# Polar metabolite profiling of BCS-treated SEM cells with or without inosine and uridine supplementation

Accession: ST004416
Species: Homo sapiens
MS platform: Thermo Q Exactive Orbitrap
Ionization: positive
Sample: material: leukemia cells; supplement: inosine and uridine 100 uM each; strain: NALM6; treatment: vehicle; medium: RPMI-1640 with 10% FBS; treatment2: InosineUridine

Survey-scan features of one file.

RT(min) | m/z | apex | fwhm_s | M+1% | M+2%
7.81 | 230.079 | 3.5e5 | 14 | - | -
7.81 | 196.064 | 3.5e5 | 10 | - | -
7.81 | 208.082 | 3.5e5 | 14 | - | -
7.81 | 335.037 | 3.1e5 | 8 | - | -
7.81 | 233.065 | 3.1e5 | 17 | - | -
7.81 | 172.061 | 3.1e5 | 16 | - | -
7.81 | 746.604 | 3.0e5 | 22 | - | -
7.81 | 172.024 | 2.9e5 | 11 | - | -
7.81 | 440.120 | 2.7e5 | 10 | - | -
7.81 | 427.389 | 2.6e5 | 9 | - | -
7.81 | 532.385 | 2.5e5 | 15 | - | -
7.81 | 312.114 | 2.3e5 | 14 | - | -
7.81 | 204.044 | 2.3e5 | 14 | - | -
7.81 | 71.939 | 1.3e5 | 23 | - | -
7.83 | 409.077 | 6.8e5 | 22 | - | -
7.83 | 268.102 | 6.5e5 | 18 | - | -
7.83 | 294.081 | 6.2e5 | 15 | - | -
7.83 | 299.108 | 5.0e5 | 11 | - | -
7.83 | 231.097 | 4.8e5 | 14 | - | -
7.83 | 188.176 | 3.9e5 | 39 | - | -
7.83 | 155.045 | 3.0e5 | 16 | - | -
7.83 | 171.040 | 2.7e5 | 13 | - | -
7.83 | 170.117 | 2.4e5 | 21 | - | -
7.83 | 97.028 | 2.3e5 | 13 | - | -
7.83 | 426.047 | 2.2e5 | 7 | - | -
7.83 | 396.113 | 2.0e5 | 28 | - | -
7.83 | 198.185 | 1.9e5 | 26 | - | -
7.85 | 345.056 | 3.5e5 | 11 | - | -
7.85 | 182.081 | 3.4e5 | 16 | - | -
7.85 | 526.140 | 3.2e5 | 11 | - | -
7.85 | 227.183 | 3.2e5 | 21 | - | -
7.85 | 233.113 | 2.8e5 | 13 | - | -
7.85 | 234.077 | 2.4e5 | 11 | - | -
7.85 | 91.052 | 2.3e5 | 17 | - | -
7.85 | 178.071 | 2.0e5 | 7 | - | -
7.85 | 198.149 | 1.9e5 | 17 | - | -
7.87 | 72.081 | 5.4e5 | 16 | - | -
7.87 | 270.148 | 3.4e5 | 29 | - | -
7.87 | 231.048 | 3.4e5 | 16 | - | -
7.87 | 133.063 | 2.6e5 | 5 | - | -
7.87 | 380.117 | 2.6e5 | 13 | - | -
7.87 | 190.107 | 2.5e5 | 14 | - | -
7.87 | 189.087 | 2.5e5 | 17 | - | -
7.87 | 128.071 | 2.4e5 | 25 | - | -
7.87 | 354.336 | 2.1e5 | 17 | - | -
7.87 | 142.123 | 1.4e5 | 14 | - | -
7.89 | 132.101 | 3.5e5 | 28 | - | -
7.89 | 488.358 | 1.8e5 | 18 | - | -
7.91 | 101.071 | 7.3e5 | 5 | - | -
7.91 | 154.100 | 6.8e5 | 17 | - | -
7.91 | 248.035 | 4.7e5 | 14 | - | -
7.91 | 173.201 | 3.5e5 | 36 | - | -
7.93 | 141.999 | 8.3e5 | 18 | - | -
7.93 | 228.111 | 4.2e5 | 12 | - | -
7.93 | 457.303 | 3.9e5 | 15 | - | -
7.93 | 258.216 | 3.2e5 | 12 | - | -
7.93 | 335.091 | 1.5e5 | 8 | - | -
7.93 | 151.096 | 1.3e5 | 13 | - | -
7.93 | 150.112 | 1.3e5 | 9 | - | -
7.93 | 143.995 | 1.1e5 | 6 | - | -
7.95 | 304.161 | 2.8e5 | 17 | - | -
7.95 | 270.102 | 2.6e5 | 22 | - | -
7.95 | 102.091 | 1.8e5 | 13 | - | -
7.95 | 475.048 | 1.8e5 | 6 | - | -
7.95 | 462.092 | 1.3e5 | 7 | - | -
7.96 | 461.358 | 9.0e5 | 12 | 28 | -
7.96 | 130.044 | 6.8e5 | 16 | - | -
7.96 | 463.088 | 5.6e5 | 12 | - | -
7.96 | 234.061 | 3.8e5 | 10 | - | -
7.96 | 309.227 | 2.4e5 | 31 | - | -
7.96 | 339.107 | 1.9e5 | 8 | - | -
7.96 | 281.139 | 1.8e5 | 14 | - | -
7.96 | 410.373 | 1.5e5 | 12 | - | -
7.96 | 422.337 | 1.4e5 | 13 | - | -
7.96 | 295.211 | 1.4e5 | 10 | - | -
7.96 | 160.133 | 1.2e5 | 10 | - | -
7.96 | 518.256 | 1.0e5 | 10 | - | -
7.98 | 397.164 | 6.4e5 | 28 | - | -
7.98 | 419.081 | 5.7e5 | 42 | - | -
7.98 | 686.096 | 5.5e5 | 17 | - | -
7.98 | 649.464 | 3.1e5 | 32 | - | -
7.98 | 576.410 | 2.6e5 | 18 | - | -
7.98 | 380.167 | 2.3e5 | 38 | - | -
7.98 | 229.118 | 1.6e5 | 12 | - | -
7.98 | 394.352 | 1.4e5 | 12 | - | -
7.98 | 101.115 | 1.4e5 | 8 | - | -
7.98 | 543.072 | 1.0e5 | 8 | - | -
7.98 | 314.146 | 1.0e5 | 10 | - | -
8.00 | 73.790 | 6.3e5 | 14 | - | -
8.00 | 444.379 | 4.5e5 | 17 | - | -
8.00 | 205.086 | 3.6e5 | 12 | - | -
8.00 | 428.036 | 2.3e5 | 15 | - | -
8.00 | 524.058 | 2.1e5 | 6 | - | -
8.00 | 73.789 | 2.0e5 | 22 | - | -
8.00 | 164.143 | 1.7e5 | 32 | - | -
8.00 | 262.063 | 1.6e5 | 12 | - | -
8.00 | 138.055 | 1.1e5 | 9 | - | -
8.00 | 130.123 | 1.0e5 | 13 | - | -
8.02 | 147.028 | 7.6e5 | 6 | - | -
8.02 | 130.088 | 5.0e5 | 6 | - | -
8.02 | 169.058 | 4.2e5 | 9 | - | -
8.02 | 147.090 | 3.0e5 | 16 | - | -
8.02 | 225.039 | 2.7e5 | 10 | - | -
8.02 | 152.047 | 1.7e5 | 10 | - | -
8.02 | 200.164 | 1.6e5 | 21 | - | -
8.02 | 73.901 | 1.6e5 | 8 | - | -
8.02 | 263.002 | 1.5e5 | 7 | - | -
8.02 | 300.201 | 1.5e5 | 13 | - | -
8.04 | 130.009 | 5.2e5 | 13 | - | -
8.04 | 362.186 | 3.8e5 | 22 | - | -
8.04 | 298.039 | 3.3e5 | 9 | - | -
8.04 | 664.460 | 2.6e5 | 39 | - | -
8.04 | 329.004 | 2.3e5 | 16 | - | -
8.04 | 169.986 | 2.1e5 | 8 | - | -
8.04 | 283.175 | 1.1e5 | 10 | - | -
8.04 | 117.066 | 1.0e5 | 8 | - | -
8.06 | 143.048 | 3.4e5 | 7 | - | -
8.06 | 789.128 | 2.5e5 | 11 | - | -
8.06 | 438.378 | 2.3e5 | 18 | - | -
8.06 | 914.143 | 1.9e5 | 8 | - | -
8.06 | 392.062 | 1.4e5 | 11 | - | -
8.06 | 416.001 | 1.4e5 | 20 | - | -
8.08 | 85.052 | 3.2e5 | 18 | - | -
8.08 | 507.126 | 2.7e5 | 8 | - | -
8.08 | 409.089 | 2.6e5 | 24 | - | -
8.08 | 114.091 | 2.5e5 | 37 | - | -
8.08 | 323.012 | 1.9e5 | 14 | - | -
8.08 | 127.050 | 1.2e5 | 10 | - | -
8.10 | 147.123 | 7.1e5 | 9 | - | -
8.10 | 147.068 | 5.8e5 | 11 | - | -
8.10 | 126.016 | 3.3e5 | 22 | - | -
8.10 | 147.065 | 2.6e5 | 10 | - | -
8.10 | 294.044 | 2.5e5 | 9 | - | -
8.10 | 143.056 | 2.5e5 | 6 | - | -
8.10 | 235.041 | 2.5e5 | 6 | - | -
8.10 | 190.119 | 2.5e5 | 18 | - | -
8.10 | 125.983 | 2.3e5 | 14 | - | -
8.10 | 147.061 | 1.9e5 | 8 | - | -
8.10 | 562.106 | 1.8e5 | 7 | - | -
8.12 | 172.080 | 4.9e5 | 18 | - | -
8.12 | 130.058 | 4.4e5 | 10 | - | -
8.12 | 147.086 | 3.8e5 | 10 | - | -
8.12 | 130.040 | 3.1e5 | 10 | - | -
8.12 | 449.050 | 2.3e5 | 21 | - | -
8.12 | 200.068 | 1.9e5 | 13 | - | -
8.12 | 258.223 | 1.8e5 | 14 | - | -
8.12 | 377.071 | 1.3e5 | 7 | - | -
8.14 | 220.081 | 9.5e5 | 15 | - | -
8.14 | 523.048 | 8.1e5 | 25 | - | -
8.14 | 131.047 | 7.5e5 | 21 | - | -
8.14 | 147.029 | 7.2e5 | 5 | - | -
8.14 | 751.093 | 7.0e5 | 11 | 27 | -
8.14 | 470.077 | 3.9e5 | 11 | - | -
8.14 | 876.107 | 3.9e5 | 8 | - | -
8.14 | 628.075 | 3.7e5 | 8 | - | -
8.14 | 552.083 | 3.5e5 | 10 | - | -
8.14 | 388.034 | 2.8e5 | 13 | - | -
8.14 | 518.093 | 2.0e5 | 7 | - | -
8.14 | 236.076 | 1.8e5 | 21 | - | -
8.14 | 139.081 | 1.7e5 | 11 | - | -
8.14 | 378.046 | 1.6e5 | 10 | - | -
8.14 | 480.115 | 1.6e5 | 14 | - | -
8.14 | 440.103 | 1.4e5 | 9 | - | -
8.14 | 139.119 | 1.3e5 | 9 | - | -
8.14 | 173.092 | 1.2e5 | 17 | - | -
8.14 | 80.049 | 1.2e5 | 18 | - | -
8.14 | 384.295 | 1.2e5 | 8 | - | -
8.16 | 130.010 | 9.3e5 | 13 | - | -
8.16 | 143.048 | 8.3e5 | 16 | - | -
8.16 | 365.071 | 6.4e5 | 11 | - | -
8.16 | 127.019 | 5.3e5 | 14 | - | -
8.16 | 503.062 | 2.9e5 | 13 | - | -
8.16 | 427.099 | 2.8e5 | 22 | - | -
8.16 | 445.977 | 2.5e5 | 45 | - | -
8.16 | 274.092 | 2.3e5 | 21 | - | -
8.16 | 848.131 | 1.8e5 | 14 | - | -
8.16 | 184.060 | 1.7e5 | 17 | - | -
8.16 | 387.053 | 1.3e5 | 8 | - | -
8.18 | 146.980 | 5.7e5 | 20 | - | -
8.18 | 450.104 | 5.2e5 | 20 | - | -
8.18 | 273.018 | 4.3e5 | 20 | - | -
8.18 | 473.119 | 2.5e5 | 14 | - | -
8.18 | 539.020 | 2.0e5 | 14 | - | -
8.18 | 535.089 | 1.4e5 | 9 | - | -
8.18 | 427.068 | 1.3e5 | 8 | - | -
8.18 | 197.045 | 1.1e5 | 13 | - | -
8.19 | 126.059 | 4.0e5 | 15 | - | -
8.19 | 130.041 | 3.2e5 | 22 | - | -
8.19 | 126.029 | 2.9e5 | 11 | - | -
8.19 | 627.080 | 2.6e5 | 9 | - | -
8.19 | 126.013 | 2.4e5 | 15 | - | -
8.19 | 80.964 | 2.1e5 | 15 | - | -
8.19 | 235.634 | 2.0e5 | 17 | - | -
8.19 | 753.089 | 1.7e5 | 14 | - | -
8.21 | 666.131 | 7.7e5 | 15 | 30 | -
8.21 | 398.032 | 7.4e5 | 23 | - | -
8.21 | 365.105 | 4.7e5 | 22 | - | -
8.21 | 322.076 | 4.2e5 | 26 | - | -
8.21 | 217.082 | 3.8e5 | 18 | - | -
8.21 | 264.071 | 3.3e5 | 25 | - | -
